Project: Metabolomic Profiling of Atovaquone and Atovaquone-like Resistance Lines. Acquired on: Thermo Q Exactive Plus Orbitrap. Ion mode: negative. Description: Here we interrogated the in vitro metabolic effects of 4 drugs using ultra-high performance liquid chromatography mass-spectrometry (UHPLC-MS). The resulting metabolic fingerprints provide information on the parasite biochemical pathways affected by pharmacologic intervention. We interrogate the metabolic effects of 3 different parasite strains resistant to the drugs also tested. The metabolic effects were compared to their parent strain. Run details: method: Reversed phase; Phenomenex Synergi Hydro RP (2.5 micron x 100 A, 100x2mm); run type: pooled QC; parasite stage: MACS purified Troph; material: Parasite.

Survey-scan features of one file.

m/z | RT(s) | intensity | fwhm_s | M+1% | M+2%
87.045 | 5 | 5.7e6 | 7 | - | -
87.045 | 17 | 5.7e6 | 7 | - | -
116.928 | 40 | 1.1e6 | 37 | - | -
201.025 | 45 | 1.7e7 | 4 | 13 | 14
236.992 | 45 | 1.0e6 | 4 | 3 | 14
343.037 | 46 | 3.9e6 | 3 | 36 | 28
283.028 | 47 | 4.4e6 | 5 | 5 | 14
365.031 | 48 | 2.4e6 | 7 | 15 | 13
447.035 | 48 | 2.2e6 | 6 | 19 | 12
227.101 | 66 | 1.0e6 | 9 | 10 | -
680.957 | 66 | 8.7e5 | 9 | 16 | -
485.003 | 66 | 1.1e7 | 9 | 12 | 6
731.012 | 66 | 3.4e6 | 9 | 18 | 7
145.098 | 66 | 1.0e6 | 8 | 7 | -
141.017 | 67 | 2.0e8 | 11 | 5 | 1
223.020 | 67 | 3.9e7 | 11 | 7 | 1
305.023 | 67 | 3.9e7 | 10 | 9 | 1
387.026 | 67 | 2.3e7 | 10 | 11 | 2
320.997 | 67 | 1.5e7 | 9 | 9 | 7
156.991 | 67 | 1.5e7 | 10 | 4 | 7
403.000 | 67 | 1.5e7 | 9 | 11 | 7
469.029 | 67 | 1.3e7 | 9 | 12 | 3
567.006 | 67 | 8.5e6 | 9 | 15 | 5
551.032 | 67 | 7.3e6 | 10 | 15 | 4
649.009 | 67 | 5.6e6 | 9 | 19 | 6
238.994 | 67 | 5.1e6 | 10 | 7 | 9
633.035 | 67 | 4.0e6 | 10 | 16 | 5
582.980 | 67 | 3.7e6 | 8 | 14 | -
500.977 | 67 | 3.4e6 | 8 | - | -
418.974 | 67 | 3.2e6 | 8 | 13 | 14
664.983 | 67 | 2.9e6 | 8 | 19 | 14
336.971 | 67 | 2.3e6 | 9 | 9 | 17
715.038 | 67 | 2.2e6 | 11 | 21 | -
746.986 | 67 | 2.0e6 | 9 | 19 | 14
169.048 | 67 | 1.8e6 | 13 | - | -
127.001 | 67 | 1.0e6 | 10 | 4 | -
236.065 | 68 | 1.2e6 | 5 | 9 | -
184.059 | 69 | 2.1e6 | 4 | 6 | -
154.062 | 69 | 1.9e6 | 5 | 7 | 2
263.097 | 69 | 1.8e6 | 5 | 11 | 5
102.056 | 69 | 1.2e6 | 5 | 5 | -
173.104 | 69 | 1.1e6 | 5 | 7 | -
324.203 | 71 | 1.1e6 | 4 | 16 | -
186.038 | 72 | 2.6e6 | 3 | 5 | -
213.049 | 72 | 2.5e6 | 3 | 6 | -
156.028 | 72 | 1.1e6 | 3 | 4 | -
227.065 | 72 | 4.1e6 | 3 | 8 | -
401.097 | 72 | 1.6e6 | 3 | 14 | 4
170.043 | 72 | 1.0e6 | 3 | - | -
309.068 | 72 | 9.2e5 | 3 | - | -
319.094 | 73 | 1.0e7 | 3 | 10 | 4
131.046 | 73 | 6.2e6 | 5 | 4 | -
239.077 | 73 | 4.7e6 | 10 | 9 | 2
335.068 | 73 | 1.1e6 | 3 | 8 | -
364.116 | 73 | 1.1e6 | 3 | 13 | -
391.127 | 73 | 9.7e5 | 3 | 14 | -
200.054 | 73 | 8.1e5 | 3 | - | -
145.062 | 73 | 2.8e7 | 5 | 6 | 1
327.141 | 73 | 5.6e6 | 3 | 11 | -
286.114 | 73 | 4.5e6 | 2 | 8 | -
104.035 | 73 | 3.6e6 | 4 | 4 | -
325.125 | 73 | 2.5e6 | 4 | 10 | -
405.142 | 73 | 2.2e6 | 3 | 12 | 3
270.119 | 73 | 1.8e6 | 2 | - | -
284.098 | 73 | 1.5e6 | 2 | 10 | 9
313.125 | 73 | 1.4e6 | 3 | 8 | -
113.036 | 73 | 1.1e6 | 5 | 7 | -
316.116 | 73 | 1.1e6 | 5 | 11 | -
298.114 | 73 | 9.8e5 | 3 | 12 | -
497.172 | 74 | 8.9e6 | 3 | 13 | 7
300.130 | 74 | 4.3e6 | 2 | 11 | -
118.051 | 74 | 3.3e6 | 7 | 4 | -
369.145 | 74 | 2.1e6 | 3 | 10 | 4
88.040 | 74 | 1.0e6 | 4 | - | -
383.160 | 75 | 7.6e6 | 5 | 15 | 4
735.270 | 75 | 1.3e6 | 6 | 27 | 11
130.051 | 75 | 2.1e6 | 7 | 6 | -
237.129 | 75 | 9.0e5 | 5 | 9 | -
417.155 | 76 | 2.2e7 | 9 | 15 | -
239.095 | 76 | 2.6e6 | 10 | 10 | -
240.090 | 76 | 1.6e6 | 9 | - | -
713.289 | 76 | 2.8e6 | 6 | - | -
237.091 | 78 | 4.1e8 | 10 | 8 | 4
419.170 | 78 | 1.5e8 | 9 | 16 | 4
181.072 | 78 | 7.1e7 | 11 | 6 | 1
475.190 | 78 | 5.3e7 | 7 | 18 | 8
179.056 | 78 | 8.4e6 | 10 | - | -
241.092 | 78 | 4.4e6 | 9 | 10 | -
238.089 | 78 | 2.0e6 | 10 | - | -
141.017 | 78 | 1.4e6 | 2 | - | -
714.292 | 78 | 8.1e5 | 6 | - | -
238.092 | 79 | 1.4e6 | 11 | - | -
161.045 | 79 | 9.0e5 | 9 | 11 | -
89.024 | 79 | 8.2e5 | 6 | - | -
658.256 | 81 | 2.2e6 | 5 | 22 | 7
420.158 | 82 | 8.6e6 | 7 | 8 | 4
378.110 | 82 | 6.3e6 | 7 | 11 | 5
424.159 | 82 | 1.0e6 | 6 | - | -
114.056 | 83 | 4.8e6 | 8 | 6 | -
322.091 | 83 | 2.1e6 | 9 | 9 | -
